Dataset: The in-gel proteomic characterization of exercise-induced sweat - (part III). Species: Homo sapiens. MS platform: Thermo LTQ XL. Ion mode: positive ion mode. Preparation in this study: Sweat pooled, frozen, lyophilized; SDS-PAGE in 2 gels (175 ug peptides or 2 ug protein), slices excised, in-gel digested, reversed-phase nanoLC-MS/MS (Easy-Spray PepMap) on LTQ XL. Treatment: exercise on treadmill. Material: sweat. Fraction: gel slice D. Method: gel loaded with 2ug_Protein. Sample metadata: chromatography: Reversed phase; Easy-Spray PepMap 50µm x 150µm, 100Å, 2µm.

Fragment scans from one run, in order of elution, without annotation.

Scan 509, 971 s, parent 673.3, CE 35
559.4 <100>
558.7 <32>
655.2 <29>
613.5 <15>
536.9 <12>
642.3 <8>
663.7 <6>
626.7 <6>
654.1 <6>
635.3 <5>
575.4 <5>
578.6 <4>
624.1 <4>
646.2 <3>

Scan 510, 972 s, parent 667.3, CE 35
553.3 <100>
649.2 <7>
648.5 <6>
534.7 <2>

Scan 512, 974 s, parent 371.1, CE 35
355.0 <100>
353.0 <11>
129.0 <3>
147.0 <3>
282.1 <3>
352.3 <3>
255.2 <2>

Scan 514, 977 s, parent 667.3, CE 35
553.2 <100>
649.1 <12>
650.1 <4>
630.8 <3>
530.8 <3>
658.1 <3>
648.3 <2>

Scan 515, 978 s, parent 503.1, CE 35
281.1 <100>
484.9 <25>
415.1 <22>
493.6 <12>
409.0 <11>
494.4 <10>
341.0 <9>
388.8 <9>
486.1 <8>
298.7 <7>
221.2 <5>
467.1 <5>
480.1 <4>
473.0 <4>

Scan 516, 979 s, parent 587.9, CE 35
570.2 <100>
571.0 <63>
588.0 <39>
472.9 <38>
473.9 <34>
569.1 <31>
544.6 <15>
578.0 <12>
493.0 <12>
494.0 <11>
452.1 <10>
572.6 <10>
451.0 <9>
543.3 <9>

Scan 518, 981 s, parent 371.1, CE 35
355.1 <100>
352.9 <13>
129.0 <3>
283.2 <3>
147.0 <2>
282.2 <2>

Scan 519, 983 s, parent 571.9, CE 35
459.1 <100>
555.1 <39>
479.0 <37>
554.3 <36>
458.4 <29>
563.5 <18>
437.0 <16>
556.0 <10>
537.3 <9>
528.8 <9>
445.3 <7>
540.5 <6>
541.8 <6>
436.0 <6>

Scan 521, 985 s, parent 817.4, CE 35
799.5 <100>
702.8 <59>
605.4 <51>
800.7 <44>
798.6 <29>
473.2 <27>
490.4 <20>
703.6 <19>
689.5 <18>
472.2 <18>
681.0 <16>
781.4 <15>
430.8 <15>
507.8 <14>

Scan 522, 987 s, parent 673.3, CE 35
559.3 <100>
654.8 <19>
655.7 <10>
613.3 <10>
536.9 <6>
664.5 <5>
579.0 <5>
663.6 <4>
656.5 <4>
609.7 <4>
629.1 <3>
580.0 <3>
540.8 <3>
575.2 <3>

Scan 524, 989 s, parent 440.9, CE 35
424.1 <100>
424.9 <74>
432.2 <71>
423.4 <65>
422.8 <64>
327.9 <50>
433.1 <48>
326.8 <35>
158.9 <32>
397.2 <26>
347.1 <24>
399.9 <19>
412.2 <14>
406.0 <14>

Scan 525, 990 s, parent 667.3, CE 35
553.2 <100>
649.2 <10>
648.5 <5>
650.0 <3>

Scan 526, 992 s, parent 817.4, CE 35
799.2 <100>
703.0 <50>
473.4 <31>
605.4 <30>
800.6 <25>
472.3 <16>
681.0 <13>
689.4 <13>
362.3 <12>
490.4 <11>
570.4 <10>
653.4 <10>
800.0 <9>
671.2 <9>

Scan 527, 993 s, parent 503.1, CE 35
281.1 <100>
415.0 <25>
484.7 <20>
494.4 <14>
341.0 <12>
493.6 <9>
485.5 <9>
221.2 <9>
409.0 <8>
298.5 <7>
389.1 <6>
480.3 <5>
481.3 <4>
483.0 <4>

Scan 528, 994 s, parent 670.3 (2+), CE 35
556.0 <100>
652.3 <87>
651.5 <52>
555.3 <50>
748.4 <38>
653.0 <32>
650.9 <32>
1167.6 <30>
626.2 <21>
661.1 <20>
633.8 <19>
610.1 <18>
577.0 <15>
658.2 <13>

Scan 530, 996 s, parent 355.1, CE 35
267.0 <100>
284.9 <15>
339.2 <4>
337.0 <3>

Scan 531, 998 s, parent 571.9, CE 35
459.0 <100>
555.1 <55>
479.1 <29>
554.0 <20>
563.5 <19>
457.9 <14>
445.5 <11>
437.0 <10>
344.9 <9>
528.9 <8>
478.4 <8>
476.1 <7>
527.8 <6>
515.7 <5>

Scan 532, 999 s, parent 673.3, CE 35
559.4 <100>
655.0 <29>
558.7 <24>
613.3 <15>
656.1 <7>
536.8 <7>
579.7 <6>
654.2 <5>
616.0 <5>
639.5 <5>
578.8 <4>
537.7 <4>
653.4 <4>
637.1 <3>

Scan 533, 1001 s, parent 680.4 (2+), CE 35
552.4 <100>
662.5 <23>
661.7 <12>
534.4 <9>
565.7 <7>
451.3 <7>
433.3 <6>
636.4 <6>
618.6 <5>
543.8 <4>
566.9 <3>
587.1 <3>
663.4 <3>
497.4 <2>

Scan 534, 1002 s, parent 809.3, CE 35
694.9 <100>
790.8 <65>
792.3 <31>
791.5 <27>
672.9 <21>
772.4 <16>
680.5 <16>
782.3 <14>
715.0 <14>
756.9 <13>
786.6 <12>
681.3 <11>
677.0 <11>
774.7 <9>

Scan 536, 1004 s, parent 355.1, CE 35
267.0 <100>
284.9 <15>
339.1 <3>

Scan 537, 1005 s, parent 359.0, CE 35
341.0 <100>
270.0 <31>
269.1 <20>
327.1 <14>
271.0 <13>
268.1 <8>
349.9 <8>
341.9 <6>
342.9 <6>
288.0 <5>
264.7 <4>
287.0 <3>
288.8 <3>
286.1 <3>

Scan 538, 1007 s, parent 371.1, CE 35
355.1 <100>
354.4 <11>
353.1 <11>
282.1 <3>
352.4 <3>
276.9 <2>
147.0 <2>
259.0 <2>

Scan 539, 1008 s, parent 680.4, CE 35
552.3 <100>
662.6 <24>
661.8 <15>
451.3 <8>
566.1 <7>
618.5 <6>
433.3 <6>
534.4 <5>
636.4 <4>
405.4 <4>
663.6 <4>
565.4 <3>
506.2 <3>
490.2 <3>

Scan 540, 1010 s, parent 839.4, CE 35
711.5 <100>
821.5 <35>
725.0 <20>
820.6 <11>
512.4 <11>
384.3 <10>
693.4 <8>
803.4 <8>
702.8 <8>
795.6 <7>
822.5 <6>
725.8 <6>
649.4 <6>
430.8 <5>

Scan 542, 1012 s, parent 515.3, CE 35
498.4 <100>
257.2 <55>
480.4 <50>
481.3 <49>
242.1 <47>
175.1 <43>
497.5 <37>
274.1 <21>
341.1 <19>
496.7 <15>
385.3 <11>
367.3 <11>
368.4 <11>
271.3 <10>

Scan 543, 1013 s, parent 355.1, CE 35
267.0 <100>
284.9 <12>
339.1 <4>
337.0 <3>

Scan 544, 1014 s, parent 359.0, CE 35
341.0 <100>
270.0 <21>
269.1 <15>
268.3 <8>
271.1 <6>
327.1 <6>
358.9 <5>
264.9 <5>
343.0 <4>
350.9 <4>
342.1 <3>
287.1 <3>
350.3 <3>
288.1 <3>

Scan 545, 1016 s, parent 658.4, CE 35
474.3 <100>
640.5 <36>
639.6 <24>
543.9 <18>
248.1 <18>
456.3 <16>
328.2 <12>
438.3 <12>
560.5 <9>
522.0 <8>
527.0 <7>
622.0 <7>
600.7 <7>
544.8 <7>

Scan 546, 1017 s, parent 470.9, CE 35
453.0 <100>
335.1 <76>
356.9 <73>
374.9 <41>
452.1 <40>
461.4 <31>
377.2 <26>
355.9 <18>
376.4 <17>
388.3 <15>
428.9 <15>
462.1 <12>
454.0 <11>
411.3 <8>

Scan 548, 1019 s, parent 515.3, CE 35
498.4 <100>
257.2 <71>
175.2 <61>
481.4 <60>
480.4 <55>
242.1 <48>
497.5 <40>
341.2 <25>
274.2 <19>
225.1 <15>
496.7 <11>
367.3 <11>
158.0 <10>
506.0 <9>

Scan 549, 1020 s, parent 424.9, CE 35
159.0 <100>
407.0 <31>
330.9 <30>
310.9 <12>
406.1 <11>
415.6 <6>
408.1 <5>
383.8 <5>
416.3 <4>
403.2 <4>
424.8 <3>
310.2 <3>
348.9 <3>
388.4 <2>

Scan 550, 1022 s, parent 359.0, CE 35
341.0 <100>
270.0 <24>
269.0 <16>
327.0 <10>
271.1 <9>
268.1 <8>
323.0 <6>
350.0 <6>
288.0 <5>
342.1 <5>
315.1 <4>
265.0 <3>
342.9 <3>
287.0 <3>

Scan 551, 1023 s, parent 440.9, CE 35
424.0 <100>
423.1 <87>
159.0 <64>
425.0 <42>
432.1 <34>
328.0 <25>
326.9 <24>
348.0 <23>
347.0 <22>
397.1 <16>
433.1 <15>
422.2 <11>
399.3 <10>
414.0 <10>

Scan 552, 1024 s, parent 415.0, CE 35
327.0 <100>
300.9 <12>
396.8 <12>
344.8 <11>
398.9 <4>
405.5 <3>
321.0 <3>
414.8 <3>
397.7 <2>
328.9 <2>
373.8 <2>
343.9 <2>

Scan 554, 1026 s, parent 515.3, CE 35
498.4 <100>
257.1 <62>
481.5 <58>
175.1 <50>
242.1 <41>
497.3 <37>
480.4 <35>
341.1 <24>
274.3 <14>
225.1 <13>
271.2 <11>
367.2 <10>
158.1 <10>
505.6 <9>

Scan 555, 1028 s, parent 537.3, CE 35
519.3 <100>
477.3 <43>
381.2 <19>
520.4 <5>

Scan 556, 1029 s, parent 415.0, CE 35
327.0 <100>
301.0 <14>
344.9 <10>
397.0 <9>
399.1 <6>
321.0 <4>
396.3 <4>
397.9 <3>
329.0 <3>
344.2 <2>

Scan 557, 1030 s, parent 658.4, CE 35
474.4 <100>
640.5 <35>
543.9 <21>
248.2 <20>
456.2 <18>
639.7 <15>
438.3 <14>
522.0 <11>
638.2 <10>
545.2 <9>
641.5 <9>
543.3 <8>
527.1 <7>
559.4 <7>

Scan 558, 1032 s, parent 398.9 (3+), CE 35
381.9 <100>
381.0 <87>
383.1 <42>
390.4 <39>
380.1 <38>
389.8 <30>
305.1 <30>
533.8 <26>
321.2 <20>
398.7 <16>
330.2 <14>
303.6 <14>
133.1 <12>
534.5 <12>

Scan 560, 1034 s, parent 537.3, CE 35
519.3 <100>
477.3 <41>
381.3 <21>
520.5 <4>
478.3 <2>

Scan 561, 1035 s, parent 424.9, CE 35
159.0 <100>
406.9 <47>
331.0 <30>
406.0 <17>
310.9 <11>
415.3 <8>
380.3 <5>
348.9 <5>
408.0 <5>
383.8 <5>
158.3 <4>
383.0 <4>
309.9 <4>
389.2 <3>

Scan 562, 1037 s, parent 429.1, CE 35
341.0 <100>
358.5 <8>
410.8 <7>
318.9 <7>
293.0 <5>
314.9 <3>
419.5 <2>

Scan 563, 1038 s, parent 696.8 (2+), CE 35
561.0 <100>
652.4 <31>
679.3 <29>
678.4 <27>
582.4 <22>
560.3 <21>
568.4 <19>
653.5 <8>
634.5 <7>
662.1 <7>
583.2 <7>
581.3 <6>
506.2 <6>
677.3 <5>

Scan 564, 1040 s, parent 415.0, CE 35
327.0 <100>
301.0 <13>
344.7 <10>
397.0 <8>
396.4 <4>
399.1 <4>
320.8 <4>
328.9 <3>
398.0 <3>
373.9 <2>
370.7 <2>

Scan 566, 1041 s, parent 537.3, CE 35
519.3 <100>
477.3 <40>
381.3 <19>
520.3 <5>
476.5 <3>

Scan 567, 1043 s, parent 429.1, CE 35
341.0 <100>
358.5 <11>
411.0 <8>
319.0 <5>
293.1 <4>
314.9 <3>
335.0 <3>

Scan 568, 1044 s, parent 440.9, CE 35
424.1 <100>
423.1 <100>
432.8 <70>
425.0 <44>
159.0 <42>
397.1 <26>
347.9 <24>
326.9 <22>
400.8 <22>
327.9 <21>
399.9 <16>
347.0 <15>
433.8 <15>
440.7 <13>

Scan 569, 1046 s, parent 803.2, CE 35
689.4 <100>
785.5 <80>
784.7 <55>
688.7 <41>
791.5 <15>
782.3 <15>
790.8 <14>
667.1 <14>
780.1 <14>
674.6 <13>
786.6 <12>
783.5 <12>
793.7 <12>
759.4 <10>

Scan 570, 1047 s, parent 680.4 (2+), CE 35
552.3 <100>
662.4 <32>
661.6 <15>
663.5 <9>
565.9 <8>
451.3 <7>
433.3 <6>
670.3 <5>
668.0 <4>
644.1 <3>
490.2 <3>
566.8 <3>
543.8 <3>
637.5 <3>

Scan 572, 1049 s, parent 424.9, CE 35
159.0 <100>
330.9 <38>
407.0 <29>
406.1 <22>
310.9 <11>
416.3 <6>
408.0 <5>
348.6 <4>
383.9 <3>
310.0 <3>
424.8 <3>
380.9 <3>
397.9 <2>
379.0 <2>

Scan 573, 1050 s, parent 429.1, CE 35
341.0 <100>
358.6 <10>
319.0 <8>
411.0 <6>
315.0 <5>
293.0 <4>
410.4 <3>
357.7 <3>
335.1 <2>
419.6 <2>

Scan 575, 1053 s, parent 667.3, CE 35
553.3 <100>
649.2 <12>
648.4 <5>
650.0 <3>
658.2 <2>
657.1 <2>
530.9 <2>

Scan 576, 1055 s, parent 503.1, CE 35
281.2 <100>
415.3 <21>
484.7 <18>
341.1 <10>
494.0 <10>
221.2 <8>
408.9 <8>
298.3 <5>
414.6 <5>
374.2 <4>
461.7 <4>
485.4 <4>
388.9 <4>
488.3 <3>

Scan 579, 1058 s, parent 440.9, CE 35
424.1 <100>
423.1 <55>
159.0 <41>
432.5 <22>
424.8 <20>
347.0 <19>
433.4 <18>
411.3 <17>
327.2 <17>
401.1 <17>
347.9 <15>
425.4 <14>
400.4 <13>
431.6 <12>

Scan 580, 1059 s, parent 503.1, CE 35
281.1 <100>
415.0 <31>
485.3 <14>
484.6 <14>
341.2 <11>
493.9 <10>
408.9 <8>
221.1 <8>
388.8 <7>
298.8 <6>
486.0 <6>
483.1 <5>
461.9 <4>
494.7 <4>

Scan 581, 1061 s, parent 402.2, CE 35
384.3 <100>
385.2 <42>
383.7 <29>
175.2 <25>
386.0 <24>
387.1 <24>
367.2 <18>
366.2 <12>
368.1 <7>
392.4 <7>
308.2 <7>
309.0 <6>
393.4 <6>
348.3 <5>

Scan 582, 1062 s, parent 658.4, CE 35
474.4 <100>
640.9 <38>
640.0 <33>
456.3 <21>
544.1 <16>
649.3 <12>
645.9 <11>
648.3 <10>
248.3 <9>
638.9 <9>
522.1 <9>
328.2 <8>
614.2 <8>
622.2 <8>

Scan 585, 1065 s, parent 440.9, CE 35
424.0 <100>
423.0 <64>
424.9 <33>
158.9 <20>
432.6 <18>
346.9 <17>
327.8 <13>
327.0 <12>
347.9 <9>
411.9 <9>
397.4 <9>
433.3 <9>
400.1 <7>
400.9 <7>

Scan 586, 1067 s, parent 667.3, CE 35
553.3 <100>
648.8 <11>
649.6 <9>
650.5 <4>
657.5 <3>
531.0 <3>
658.4 <2>
493.1 <2>
622.5 <2>

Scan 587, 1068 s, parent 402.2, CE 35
384.2 <100>
385.2 <36>
386.1 <32>
387.0 <28>
367.2 <27>
383.5 <25>
175.1 <23>
308.0 <7>
309.0 <6>
304.0 <6>
365.9 <6>
348.2 <5>
393.7 <4>
325.3 <4>

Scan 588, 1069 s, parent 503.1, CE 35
281.1 <100>
415.2 <22>
485.1 <14>
340.9 <13>
484.4 <10>
494.4 <10>
298.7 <8>
221.1 <8>
388.9 <7>
493.8 <6>
493.2 <5>
409.0 <4>
486.1 <4>
467.1 <4>

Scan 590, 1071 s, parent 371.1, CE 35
355.1 <100>
352.9 <13>
129.1 <3>
282.0 <3>
282.9 <2>
147.0 <2>

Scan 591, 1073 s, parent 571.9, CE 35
459.1 <100>
554.7 <95>
562.9 <74>
563.9 <65>
478.9 <41>
555.6 <39>
508.3 <30>
458.2 <28>
553.7 <24>
509.2 <23>
531.9 <18>
564.5 <18>
542.9 <17>
550.7 <16>

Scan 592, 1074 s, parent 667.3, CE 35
553.2 <100>
649.2 <9>
650.1 <8>
648.4 <6>
640.4 <3>
657.7 <2>
658.5 <2>

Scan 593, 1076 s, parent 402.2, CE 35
384.2 <100>
385.3 <31>
175.2 <22>
387.0 <19>
386.1 <17>
367.2 <16>
383.4 <11>
309.0 <7>
393.2 <6>
366.1 <5>
308.0 <4>
361.1 <3>
158.2 <3>
368.3 <3>

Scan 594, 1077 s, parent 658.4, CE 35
474.3 <100>
640.1 <47>
641.1 <33>
544.2 <18>
649.3 <17>
248.2 <13>
456.2 <13>
647.0 <11>
560.4 <11>
328.1 <9>
565.1 <8>
543.5 <8>
621.6 <7>
438.4 <7>

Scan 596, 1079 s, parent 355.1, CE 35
267.0 <100>
284.9 <15>
339.0 <4>
336.9 <2>

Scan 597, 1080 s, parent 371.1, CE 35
355.1 <100>
353.0 <10>
354.2 <6>
258.8 <4>
352.4 <3>
282.2 <3>
147.0 <3>
129.0 <3>
283.1 <2>

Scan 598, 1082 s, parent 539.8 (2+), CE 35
530.8 <100>
521.5 <50>
531.4 <41>
522.5 <26>
479.2 <23>
424.7 <10>
520.7 <8>
914.4 <5>
475.3 <5>
932.4 <3>
510.2 <3>
425.9 <3>
445.0 <3>
516.8 <3>

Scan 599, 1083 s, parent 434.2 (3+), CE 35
507.4 <100>
288.2 <79>
415.9 <72>
331.8 <64>
422.8 <58>
341.0 <47>
498.7 <45>
417.0 <40>
423.5 <32>
340.0 <29>
396.4 <27>
525.7 <25>
639.1 <19>
406.4 <17>

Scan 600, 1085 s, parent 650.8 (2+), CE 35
633.2 <100>
632.2 <52>
288.2 <43>
634.1 <35>
536.0 <31>
642.3 <29>
1013.4 <24>
996.6 <24>
626.8 <18>
641.4 <18>
537.1 <16>
590.3 <16>
625.2 <13>
553.4 <13>

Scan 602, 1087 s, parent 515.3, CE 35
498.4 <100>
257.1 <65>
481.4 <56>
175.1 <47>
480.4 <39>
497.5 <32>
242.3 <27>
341.2 <24>
274.2 <19>
496.7 <18>
225.1 <15>
367.3 <13>
271.2 <12>
385.3 <11>

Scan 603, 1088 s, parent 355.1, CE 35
266.9 <100>
285.0 <13>
339.1 <3>
337.0 <2>

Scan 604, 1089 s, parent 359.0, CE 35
341.0 <100>
270.0 <25>
269.0 <18>
342.1 <10>
326.9 <8>
271.1 <7>
265.0 <6>
268.0 <5>
343.0 <3>
322.6 <3>
358.8 <3>
289.0 <3>
288.0 <3>
339.1 <3>

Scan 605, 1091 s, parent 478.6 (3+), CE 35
579.5 <100>
461.0 <18>
459.9 <16>
249.1 <13>
570.8 <7>
469.6 <5>
277.1 <5>
547.7 <4>
443.5 <4>
384.9 <4>
364.8 <4>
383.9 <4>
175.1 <4>
635.8 <4>

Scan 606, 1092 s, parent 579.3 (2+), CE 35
547.4 <100>
562.0 <43>
570.6 <41>
560.7 <37>
464.8 <32>
561.3 <31>
559.4 <28>
569.8 <23>
548.2 <19>
538.7 <19>
702.5 <18>
443.1 <17>
420.5 <15>
553.6 <13>

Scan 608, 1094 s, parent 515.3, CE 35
498.4 <100>
257.1 <77>
481.4 <77>
175.0 <58>
497.7 <55>
242.1 <43>
480.4 <42>
496.9 <29>
341.3 <21>
274.2 <19>
225.1 <16>
367.2 <14>
385.3 <13>
271.2 <11>

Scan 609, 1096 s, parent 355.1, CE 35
267.0 <100>
284.8 <14>
339.2 <4>
337.0 <2>

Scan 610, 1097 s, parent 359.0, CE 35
341.0 <100>
270.1 <24>
269.2 <22>
271.1 <9>
342.2 <9>
327.1 <8>
264.9 <6>
268.0 <5>
314.8 <5>
350.3 <4>
359.0 <4>
286.8 <3>
287.9 <2>
330.1 <2>

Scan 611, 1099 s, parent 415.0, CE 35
327.0 <100>
397.0 <12>
344.7 <10>
300.9 <8>
399.0 <4>
320.9 <3>
329.0 <2>
373.9 <2>

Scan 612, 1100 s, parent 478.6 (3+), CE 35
579.5 <100>
459.8 <23>
460.7 <18>
461.4 <16>
443.3 <10>
249.1 <9>
570.6 <7>
175.2 <7>
384.8 <6>
383.8 <6>
469.5 <5>
462.2 <5>
294.2 <5>
257.2 <4>

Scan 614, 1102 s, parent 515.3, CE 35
498.3 <100>
257.1 <72>
481.5 <61>
175.1 <51>
497.4 <50>
242.2 <40>
480.5 <40>
341.2 <21>
274.3 <18>
225.1 <15>
479.9 <14>
496.6 <12>
367.3 <11>
385.2 <11>

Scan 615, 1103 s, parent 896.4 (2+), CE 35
1226.7 <100>
878.5 <68>
577.4 <50>
1169.5 <45>
879.1 <33>
1227.7 <32>
1389.7 <30>
1055.6 <30>
797.5 <29>
869.6 <27>
998.6 <26>
1112.6 <26>
854.5 <25>
1197.5 <21>

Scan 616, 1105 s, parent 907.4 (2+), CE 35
889.8 <100>
898.7 <38>
883.5 <27>
892.4 <26>
893.1 <16>
874.6 <13>
880.8 <11>
890.7 <11>
884.1 <10>
1188.5 <10>
1639.8 <9>
881.4 <9>
850.6 <8>
841.6 <8>

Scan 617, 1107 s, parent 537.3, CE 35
519.3 <100>
477.4 <37>
381.2 <20>
476.7 <6>
520.3 <5>
527.5 <4>
422.9 <3>
423.8 <2>

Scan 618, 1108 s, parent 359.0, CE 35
341.0 <100>
270.0 <25>
269.1 <18>
327.0 <10>
271.1 <9>
287.1 <8>
264.9 <7>
268.1 <6>
358.9 <5>
342.1 <5>
350.1 <4>
343.1 <3>
288.2 <3>
244.1 <3>

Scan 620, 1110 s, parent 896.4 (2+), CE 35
878.4 <100>
1226.6 <97>
577.3 <48>
1169.6 <39>
879.1 <34>
1112.6 <33>
1055.6 <30>
1389.6 <30>
1227.6 <23>
795.7 <23>
797.6 <22>
520.3 <21>
854.4 <21>
1197.5 <20>

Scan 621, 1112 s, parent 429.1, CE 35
341.1 <100>
358.9 <7>
411.1 <6>
318.9 <6>
358.1 <4>
315.1 <3>
410.4 <3>

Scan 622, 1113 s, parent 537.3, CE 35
519.3 <100>
477.3 <41>
381.3 <21>
518.7 <11>
476.7 <8>
520.4 <6>
478.3 <3>
422.7 <3>
443.0 <3>
528.0 <2>
282.3 <2>
493.4 <2>

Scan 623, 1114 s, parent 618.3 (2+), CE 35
600.4 <100>
599.3 <50>
520.2 <39>
740.4 <28>
483.2 <23>
461.3 <22>
1001.5 <21>
609.4 <20>
827.5 <18>
492.3 <16>
463.4 <13>
557.3 <13>
683.4 <11>
554.4 <10>
